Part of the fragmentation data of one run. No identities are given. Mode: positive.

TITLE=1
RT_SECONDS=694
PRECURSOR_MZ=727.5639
135.1126 | 9
175.1376 | 7
219.1015 | 5
357.2036 | 15
359.1144 | 10
359.1456 | 6
359.2175 | 100
360.1779 | 8
360.2223 | 21
361.2120 | 10
361.2418 | 15
363.2162 | 8
369.3402 | 14
542.4832 | 9
543.4798 | 5
644.6041 | 10
657.6001 | 6
660.5294 | 5
661.5634 | 6
662.6012 | 32
667.5015 | 8
670.6125 | 6
685.4326 | 16
686.4328 | 17
724.6008 | 8
725.5201 | 11
725.5739 | 13
727.5596 | 49

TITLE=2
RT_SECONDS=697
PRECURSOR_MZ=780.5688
135.1117 | 4
148.1169 | 4
152.0456 | 4
195.0974 | 6
264.2733 | 4
334.2314 | 5
369.3556 | 5
409.2457 | 7
412.1900 | 5
415.1309 | 4
415.2424 | 28
416.2808 | 5
643.5620 | 5
644.4742 | 12
644.5835 | 100
645.4881 | 13
645.5943 | 66
646.6042 | 20
647.5529 | 5
652.4456 | 5
711.5403 | 5
723.4952 | 6
777.6024 | 12
777.6685 | 5
778.5630 | 5
778.6086 | 7
778.6595 | 6
780.5656 | 5

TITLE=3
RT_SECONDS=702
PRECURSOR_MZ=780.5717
146.9809 | 7
147.1180 | 10
251.1322 | 6
279.1552 | 9
341.2032 | 6
369.3584 | 6
408.2669 | 9
411.2382 | 7
414.1986 | 6
415.2157 | 12
415.2426 | 22
416.2453 | 6
501.5245 | 7
528.4681 | 11
563.4456 | 6
644.5087 | 17
644.5955 | 100
645.5895 | 44
646.4357 | 9
646.6008 | 14
653.4520 | 8
670.6130 | 7
712.6376 | 10
713.5334 | 10
716.6060 | 8
723.5059 | 6
761.7024 | 7
777.5641 | 15

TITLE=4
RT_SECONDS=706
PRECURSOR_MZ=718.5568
109.0952 | 4
153.0486 | 4
162.1434 | 5
189.1652 | 7
259.0885 | 4
307.1478 | 14
318.1941 | 4
319.1879 | 5
319.2161 | 5
334.1836 | 4
347.2216 | 4
349.1977 | 100
350.2079 | 31
351.1988 | 18
352.2601 | 4
353.0090 | 4
353.2253 | 11
369.3520 | 6
647.5259 | 7
647.5676 | 7
651.5057 | 4
715.5296 | 7
715.5953 | 7
716.5915 | 9
716.6245 | 11
718.5471 | 31

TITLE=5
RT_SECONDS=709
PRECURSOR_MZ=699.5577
133.0973 | 8
184.0679 | 14
225.1069 | 5
226.8564 | 5
317.2116 | 5
329.2449 | 6
331.1874 | 20
332.1748 | 6
333.1357 | 8
333.2029 | 100
334.1576 | 7
334.2053 | 20
335.2174 | 85
369.3555 | 7
514.4416 | 9
515.4758 | 5
631.4377 | 9
631.5649 | 90
632.4387 | 9
632.5709 | 51
633.5648 | 7
638.4675 | 5
640.4762 | 5
683.6138 | 4
695.5927 | 5
696.5680 | 5
697.5887 | 11
697.6401 | 6

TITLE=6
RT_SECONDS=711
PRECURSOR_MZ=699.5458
146.9715 | 3
147.1102 | 2
155.1028 | 3
175.1406 | 3
184.0633 | 5
268.2969 | 2
319.2131 | 4
331.1864 | 8
333.1449 | 4
333.2005 | 36
334.2014 | 8
335.2145 | 100
336.2104 | 5
369.3456 | 5
474.4460 | 3
514.4601 | 8
631.5597 | 74
632.5287 | 13
632.5702 | 22
633.5610 | 8
634.5267 | 4
696.5539 | 2
697.5439 | 4
697.6018 | 4
699.5400 | 7

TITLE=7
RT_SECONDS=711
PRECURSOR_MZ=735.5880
147.1124 | 5
202.1709 | 6
209.1085 | 12
239.0863 | 6
253.1198 | 6
254.2169 | 7
301.0762 | 6
335.2130 | 9
351.2175 | 7
364.2533 | 7
365.1203 | 8
365.2307 | 100
366.1327 | 8
366.2360 | 19
367.2407 | 92
368.2019 | 7
368.2386 | 14
670.5048 | 10
670.6037 | 92
671.2123 | 5
671.6119 | 25
672.6210 | 10
703.5610 | 9
732.6219 | 11
733.4160 | 15
733.4658 | 9
733.5674 | 75
735.5881 | 71

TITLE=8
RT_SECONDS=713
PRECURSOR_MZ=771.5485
201.1724 | 5
243.2169 | 6
264.2654 | 6
333.1833 | 9
335.1663 | 10
335.2149 | 100
336.2209 | 16
337.2303 | 9
402.2286 | 7
403.2354 | 11
631.5567 | 7
632.4825 | 5
632.5666 | 13
633.5294 | 8
700.6017 | 12
701.4927 | 8
701.5428 | 8
702.5497 | 8
703.5604 | 74
704.4882 | 8
704.5591 | 65
705.4561 | 5
705.5845 | 43
706.5969 | 11
707.6173 | 6
768.6710 | 8
769.5767 | 7
769.6334 | 5

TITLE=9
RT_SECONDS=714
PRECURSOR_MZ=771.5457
158.9683 | 6
161.1212 | 4
321.2491 | 4
333.1811 | 7
333.2086 | 7
335.1399 | 6
335.2140 | 95
336.1776 | 7
336.2128 | 20
337.2071 | 6
403.2391 | 6
405.2245 | 5
423.3203 | 5
440.9349 | 4
631.5576 | 9
701.5394 | 7
702.6219 | 4
703.4097 | 7
703.5522 | 100
704.4463 | 5
704.4949 | 13
704.5621 | 54
705.5853 | 23
706.5871 | 16
707.5977 | 6
767.5931 | 4
767.6768 | 4
769.6616 | 5

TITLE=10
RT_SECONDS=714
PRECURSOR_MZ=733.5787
149.1301 | 4
209.1115 | 4
223.0857 | 4
361.1575 | 4
361.2406 | 7
362.1793 | 5
363.1678 | 4
363.2114 | 24
364.2397 | 4
365.2288 | 100
366.2255 | 12
367.2451 | 55
368.2415 | 9
369.2522 | 5
369.3470 | 4
447.3841 | 4
477.3987 | 6
607.5042 | 4
649.5021 | 4
662.5824 | 4
663.6049 | 5
670.6124 | 4
730.5603 | 6
730.6046 | 7
731.4608 | 4
731.5364 | 17
731.5905 | 25
733.5760 | 75

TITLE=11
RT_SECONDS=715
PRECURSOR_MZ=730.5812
135.1152 | 6
173.1276 | 10
209.1014 | 6
265.1343 | 6
273.2750 | 6
328.1622 | 7
328.1861 | 7
359.2079 | 16
360.2075 | 22
361.2070 | 19
362.2172 | 22
363.1506 | 11
363.2169 | 42
364.2261 | 16
365.2322 | 100
366.2336 | 15
366.3533 | 7
434.3346 | 7
484.4155 | 6
662.6030 | 12
663.6133 | 7
686.4467 | 6
727.5243 | 13
727.5896 | 16
728.4442 | 16
728.4965 | 9
728.5717 | 28
728.7029 | 7

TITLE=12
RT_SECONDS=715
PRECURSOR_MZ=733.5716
161.1367 | 4
209.1073 | 5
281.1337 | 11
313.1641 | 4
331.1818 | 5
335.2249 | 5
361.2269 | 7
362.2079 | 4
363.1482 | 5
363.2081 | 19
365.1526 | 5
365.2248 | 100
366.2367 | 22
367.2363 | 45
368.1986 | 4
368.2449 | 6
662.5985 | 5
663.6087 | 6
664.5936 | 4
670.6066 | 4
730.5302 | 5
730.6569 | 6
731.3359 | 4
731.3737 | 3
731.4558 | 5
731.5668 | 13
731.6008 | 14
731.6702 | 4

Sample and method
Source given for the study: animalia
MS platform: maXis
Preparation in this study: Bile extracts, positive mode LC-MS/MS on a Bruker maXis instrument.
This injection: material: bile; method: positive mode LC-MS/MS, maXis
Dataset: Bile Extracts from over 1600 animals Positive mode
